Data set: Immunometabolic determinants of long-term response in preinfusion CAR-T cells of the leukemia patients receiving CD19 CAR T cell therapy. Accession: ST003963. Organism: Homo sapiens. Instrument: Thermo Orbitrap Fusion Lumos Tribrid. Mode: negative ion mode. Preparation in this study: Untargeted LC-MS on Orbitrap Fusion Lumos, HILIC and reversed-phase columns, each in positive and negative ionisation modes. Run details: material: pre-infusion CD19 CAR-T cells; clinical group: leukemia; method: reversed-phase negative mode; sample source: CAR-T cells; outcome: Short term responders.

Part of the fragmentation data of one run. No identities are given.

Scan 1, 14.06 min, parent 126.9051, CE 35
strong (>30%): 126.9045
medium (5-30%): 83.0499
weak (<5%): 54.0009

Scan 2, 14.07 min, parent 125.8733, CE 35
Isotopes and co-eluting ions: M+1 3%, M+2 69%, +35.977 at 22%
strong (>30%): 125.8728 74.9219 107.9523 51.0109

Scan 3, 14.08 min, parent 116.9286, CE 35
strong (>30%): 99.9253 116.9280
medium (5-30%): 73.0291
weak (<5%): 59.0135

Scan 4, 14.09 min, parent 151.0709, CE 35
strong (>30%): 88.0666 106.0771 151.0701 86.0509
weak (<5%): 133.0596 109.0405 107.0502 67.8858

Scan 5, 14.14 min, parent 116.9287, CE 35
strong (>30%): 99.9253 116.9280
medium (5-30%): 73.0291
weak (<5%): 59.0134 99.0084

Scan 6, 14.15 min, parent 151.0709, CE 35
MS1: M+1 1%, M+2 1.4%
strong (>30%): 88.0667 106.0773 151.0704 86.0510
weak (<5%): 123.0559 109.0405 107.0498 133.0598 88.9880 115.0954

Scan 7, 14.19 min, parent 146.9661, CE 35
strong (>30%): 61.9880
medium (5-30%): 58.9586 102.9484 56.9429
weak (<5%): 59.0135 118.9661

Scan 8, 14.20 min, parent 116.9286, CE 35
strong (>30%): 99.9254 116.9281
medium (5-30%): 73.0291
weak (<5%): 59.0135

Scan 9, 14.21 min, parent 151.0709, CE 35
strong (>30%): 88.0667 106.0772 151.0704 86.0511
weak (<5%): 133.0598 107.0502

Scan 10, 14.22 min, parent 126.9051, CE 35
strong (>30%): 126.9046
weak (<5%): 82.9455

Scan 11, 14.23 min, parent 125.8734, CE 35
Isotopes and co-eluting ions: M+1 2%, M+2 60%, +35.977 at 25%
strong (>30%): 125.8727 100.8959 110.9911 89.8613 54.0854

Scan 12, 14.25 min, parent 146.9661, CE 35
strong (>30%): 61.9880
medium (5-30%): 58.9586 102.9484 56.9429
weak (<5%): 59.0135 100.9327

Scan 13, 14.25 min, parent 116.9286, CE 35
strong (>30%): 99.9253 116.9280
medium (5-30%): 73.0291
weak (<5%): 59.0134

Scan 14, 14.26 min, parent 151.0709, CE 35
strong (>30%): 88.0667 106.0772 86.0510 151.0704
weak (<5%): 109.0403 107.0501 107.0610 110.1063 123.0448

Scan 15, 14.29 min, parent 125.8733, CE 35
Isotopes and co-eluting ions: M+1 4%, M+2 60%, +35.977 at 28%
strong (>30%): 125.8729 117.8368
medium (5-30%): 61.9746

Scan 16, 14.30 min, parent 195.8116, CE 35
strong (>30%): 160.8418
medium (5-30%): 195.8107
weak (<5%): 89.0209 52.9100

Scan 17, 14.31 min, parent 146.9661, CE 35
strong (>30%): 61.9880
medium (5-30%): 58.9586 102.9484 56.9430
weak (<5%): 59.0136 100.9329 118.9657

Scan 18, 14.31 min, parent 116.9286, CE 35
strong (>30%): 99.9253 116.9280
medium (5-30%): 73.0291
weak (<5%): 59.0135

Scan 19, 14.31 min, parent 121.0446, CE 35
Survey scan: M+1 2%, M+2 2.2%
strong (>30%): 77.0543 75.0084
medium (5-30%): 92.0264 121.0441 102.0274

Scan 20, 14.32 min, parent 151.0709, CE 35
strong (>30%): 88.0667 106.0773 86.0510 151.0703
weak (<5%): 109.0404 122.9517 81.0453 107.0502 100.8899

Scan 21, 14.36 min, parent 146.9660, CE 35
strong (>30%): 61.9880
medium (5-30%): 58.9586 102.9484 56.9429
weak (<5%): 59.0135 118.9658 100.9329

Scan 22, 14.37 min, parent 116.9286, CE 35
strong (>30%): 99.9255 116.9282
medium (5-30%): 73.0292
weak (<5%): 59.0135

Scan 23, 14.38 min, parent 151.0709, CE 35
strong (>30%): 88.0666 106.0771 151.0701 86.0509
weak (<5%): 133.0599 107.0497 90.1006 123.0442 58.0283 120.9238

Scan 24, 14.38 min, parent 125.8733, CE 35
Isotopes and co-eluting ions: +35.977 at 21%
strong (>30%): 125.8726
medium (5-30%): 122.0696

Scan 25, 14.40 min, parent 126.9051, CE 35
strong (>30%): 126.9046
weak (<5%): 83.0498 105.0118 98.0428

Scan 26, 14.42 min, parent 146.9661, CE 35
strong (>30%): 61.9879
medium (5-30%): 58.9585 102.9483 56.9429
weak (<5%): 59.0135 100.9328 118.9658 90.9710

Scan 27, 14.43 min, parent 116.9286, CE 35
strong (>30%): 99.9253 116.9280
medium (5-30%): 73.0291
weak (<5%): 59.0135

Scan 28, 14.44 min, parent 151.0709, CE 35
strong (>30%): 88.0667 106.0773 86.0510 151.0703
weak (<5%): 88.9877 109.0404 61.0229

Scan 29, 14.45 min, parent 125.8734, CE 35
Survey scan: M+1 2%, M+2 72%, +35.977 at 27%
strong (>30%): 125.8727 124.1620 64.0190
medium (5-30%): 99.0560

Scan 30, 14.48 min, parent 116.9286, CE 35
strong (>30%): 99.9254 116.9280
medium (5-30%): 73.0291
weak (<5%): 59.0135

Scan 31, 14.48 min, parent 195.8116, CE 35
strong (>30%): 160.8414
medium (5-30%): 195.8102
weak (<5%): 61.9881 114.0269 95.8932 113.0207 168.0138 160.0013 82.1013 160.9267

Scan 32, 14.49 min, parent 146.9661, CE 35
strong (>30%): 61.9880
medium (5-30%): 58.9586 102.9485 56.9430
weak (<5%): 59.0136 100.9328

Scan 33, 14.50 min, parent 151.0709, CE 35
strong (>30%): 88.0666 106.0772 86.0510
medium (5-30%): 151.0703
weak (<5%): 109.0403 133.0598 123.0563 123.0444 107.0499 82.0296

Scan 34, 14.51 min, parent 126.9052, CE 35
strong (>30%): 126.9045
weak (<5%): 55.0185 89.8675 83.0496

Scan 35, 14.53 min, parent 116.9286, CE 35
strong (>30%): 99.9255 116.9282
medium (5-30%): 73.0292
weak (<5%): 59.0135

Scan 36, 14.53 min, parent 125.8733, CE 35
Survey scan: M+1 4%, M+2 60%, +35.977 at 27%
strong (>30%): 125.8729 113.0327 61.8903

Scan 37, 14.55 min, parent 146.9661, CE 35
strong (>30%): 61.9880
medium (5-30%): 58.9586 102.9483 56.9429
weak (<5%): 59.0136 100.9328 118.9660

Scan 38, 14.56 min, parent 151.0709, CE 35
strong (>30%): 88.0667 106.0772 86.0510 151.0703
weak (<5%): 109.0405 136.0798 122.9516 133.0599 133.1443

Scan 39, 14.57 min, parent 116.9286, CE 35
strong (>30%): 99.9255 116.9282
medium (5-30%): 73.0292
weak (<5%): 59.0135

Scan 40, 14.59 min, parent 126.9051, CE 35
strong (>30%): 126.9045
weak (<5%): 83.0498 55.0185 112.9339 119.9109

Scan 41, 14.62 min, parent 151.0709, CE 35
strong (>30%): 88.0667 106.0773 86.0510
medium (5-30%): 151.0703
weak (<5%): 109.0404 133.0596 107.0497 99.9537

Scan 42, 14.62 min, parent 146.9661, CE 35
strong (>30%): 61.9880
medium (5-30%): 58.9586 102.9483 56.9429
weak (<5%): 59.0134 118.9658 90.9709 100.9329

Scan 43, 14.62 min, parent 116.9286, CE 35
strong (>30%): 99.9254 116.9281
medium (5-30%): 73.0292
weak (<5%): 99.0085 59.0135

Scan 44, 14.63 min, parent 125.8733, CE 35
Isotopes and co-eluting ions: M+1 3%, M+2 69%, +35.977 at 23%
strong (>30%): 125.8728 112.0246

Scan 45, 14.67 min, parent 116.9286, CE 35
strong (>30%): 99.9254 116.9280
medium (5-30%): 73.0291
weak (<5%): 59.0135

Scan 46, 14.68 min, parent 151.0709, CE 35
strong (>30%): 88.0666 106.0771 86.0510 151.0702
weak (<5%): 107.0500 88.9877 122.9515 84.8979 82.0294 91.8758

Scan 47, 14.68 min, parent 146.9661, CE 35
strong (>30%): 61.9880
medium (5-30%): 58.9586 102.9483 56.9429
weak (<5%): 118.9658 90.9710 59.0135 100.9328

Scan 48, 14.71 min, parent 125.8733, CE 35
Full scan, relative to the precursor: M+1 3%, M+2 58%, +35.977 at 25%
strong (>30%): 125.8729 55.0187 64.0193

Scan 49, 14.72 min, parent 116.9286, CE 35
strong (>30%): 99.9253 116.9280
medium (5-30%): 73.0291
weak (<5%): 59.0135

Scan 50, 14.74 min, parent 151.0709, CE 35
strong (>30%): 88.0666 106.0771 86.0509 151.0702
weak (<5%): 133.0597 130.9947 123.0561 94.0344 55.0295 125.1221

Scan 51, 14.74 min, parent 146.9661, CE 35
strong (>30%): 61.9880
medium (5-30%): 58.9586 102.9484 56.9430
weak (<5%): 59.0135

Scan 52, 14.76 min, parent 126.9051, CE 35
strong (>30%): 126.9046
medium (5-30%): 83.0500

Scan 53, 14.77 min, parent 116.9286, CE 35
strong (>30%): 99.9253 116.9280
medium (5-30%): 73.0291
weak (<5%): 59.0134

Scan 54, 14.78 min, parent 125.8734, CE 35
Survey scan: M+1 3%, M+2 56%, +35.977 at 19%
strong (>30%): 125.8727 68.9172

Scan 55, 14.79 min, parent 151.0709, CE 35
strong (>30%): 88.0667 106.0773 86.0511 151.0704
weak (<5%): 123.0447 107.0498 109.0405

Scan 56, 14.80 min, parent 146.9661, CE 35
strong (>30%): 61.9880
medium (5-30%): 58.9585 102.9483 56.9429
weak (<5%): 59.0134 100.9328 118.9659 90.9712

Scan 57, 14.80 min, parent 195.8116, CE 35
strong (>30%): 160.8414 195.8102
weak (<5%): 142.1100 124.9821

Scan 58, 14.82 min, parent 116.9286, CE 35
strong (>30%): 99.9254 116.9281
medium (5-30%): 73.0292
weak (<5%): 59.0135

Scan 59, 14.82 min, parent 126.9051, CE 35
strong (>30%): 126.9046
weak (<5%): 99.0964 105.8512

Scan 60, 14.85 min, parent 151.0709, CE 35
strong (>30%): 88.0667 106.0772 151.0703 86.0510
weak (<5%): 109.0402 81.9211

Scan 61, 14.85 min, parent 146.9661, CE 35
strong (>30%): 61.9880
medium (5-30%): 58.9586 102.9484 56.9429 59.0134
weak (<5%): 118.9655

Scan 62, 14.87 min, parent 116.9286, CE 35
strong (>30%): 99.9253 116.9280
medium (5-30%): 73.0291
weak (<5%): 59.0135

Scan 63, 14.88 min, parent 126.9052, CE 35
strong (>30%): 126.9047
medium (5-30%): 83.0499
weak (<5%): 82.9459 67.9991 110.0574 118.9853 116.1124

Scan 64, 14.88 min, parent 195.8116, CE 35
strong (>30%): 160.8418
medium (5-30%): 195.8107
weak (<5%): 113.0212 91.9560

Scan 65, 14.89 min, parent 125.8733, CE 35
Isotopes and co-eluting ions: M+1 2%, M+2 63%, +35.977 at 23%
strong (>30%): 125.8730 98.0244 97.0347 105.1421

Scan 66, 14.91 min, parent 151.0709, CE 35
strong (>30%): 110.1536 88.0419 59.6417 67.4755 62.2122 51.0579 56.2279 134.8367 64.5446

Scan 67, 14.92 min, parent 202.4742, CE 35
strong (>30%): 178.2965 178.2874 81.6611 182.4056 61.2814 83.1453 65.4162 56.9196 160.0242 67.8282

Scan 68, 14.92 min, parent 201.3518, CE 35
strong (>30%): 89.9855 147.9230 97.9069 194.1528 180.9502 52.0211

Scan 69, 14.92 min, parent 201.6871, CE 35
strong (>30%): 132.8354 90.0364 152.1632 140.8823 104.0323

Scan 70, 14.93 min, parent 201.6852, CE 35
strong (>30%): 178.2965 133.1973 72.6380 161.8543 71.3455 193.9221

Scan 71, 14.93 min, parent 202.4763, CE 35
strong (>30%): 85.9480 180.8277 160.7970 54.9139

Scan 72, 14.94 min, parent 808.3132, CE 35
strong (>30%): 149.6242 149.6312 149.6174 178.2931 149.6443 149.6377 149.6110
medium (5-30%): 667.8581 359.2693 149.5798

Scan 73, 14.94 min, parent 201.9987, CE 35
strong (>30%): 178.2897 178.2982 100.9063 55.4853 141.3307 53.5031 77.6662 140.1965 145.6372 141.7179

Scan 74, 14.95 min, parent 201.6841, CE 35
strong (>30%): 178.2881 178.2963 131.0072 81.3553 184.8012 111.8079 73.5243 52.8900 87.9844 57.7317

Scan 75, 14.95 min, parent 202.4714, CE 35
strong (>30%): 149.6279 149.6347 149.6211 149.6142 149.6415 178.2926 149.6080
medium (5-30%): 149.6475 90.9010 126.5485

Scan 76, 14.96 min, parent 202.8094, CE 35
strong (>30%): 178.2926
medium (5-30%): 96.5263 98.3421 67.4241 145.0535 75.7739 79.4093 89.1884 163.3143 134.9168

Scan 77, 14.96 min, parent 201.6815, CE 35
strong (>30%): 149.6273 149.6342 149.6204 149.6140 149.6408 178.2930
medium (5-30%): 149.6077 149.6471 149.5952 149.6592

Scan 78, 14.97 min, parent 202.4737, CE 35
strong (>30%): 178.2928 84.6126 99.0508 178.8252 160.8392 181.5426 80.7207 105.7512 90.7838 113.8286

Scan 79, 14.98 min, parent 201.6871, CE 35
strong (>30%): 88.1038 192.2089 71.0558 136.9570 98.9951

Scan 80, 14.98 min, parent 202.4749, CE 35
strong (>30%): 178.2915
medium (5-30%): 92.0750 60.2906 66.0885 61.8755 62.8808 65.7907 63.7064

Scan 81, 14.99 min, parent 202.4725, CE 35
strong (>30%): 93.8732 136.0228 95.8798 79.9475

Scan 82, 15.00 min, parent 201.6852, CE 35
strong (>30%): 170.0701 112.8861 98.8614 83.0157

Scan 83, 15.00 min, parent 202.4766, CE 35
strong (>30%): 109.8759 113.0682 139.0576 110.0570 64.8978

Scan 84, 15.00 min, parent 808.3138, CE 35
strong (>30%): 307.9687 461.2014 611.8677 684.8702 204.8761 175.0532 126.0464 157.0157 208.0533 160.1950
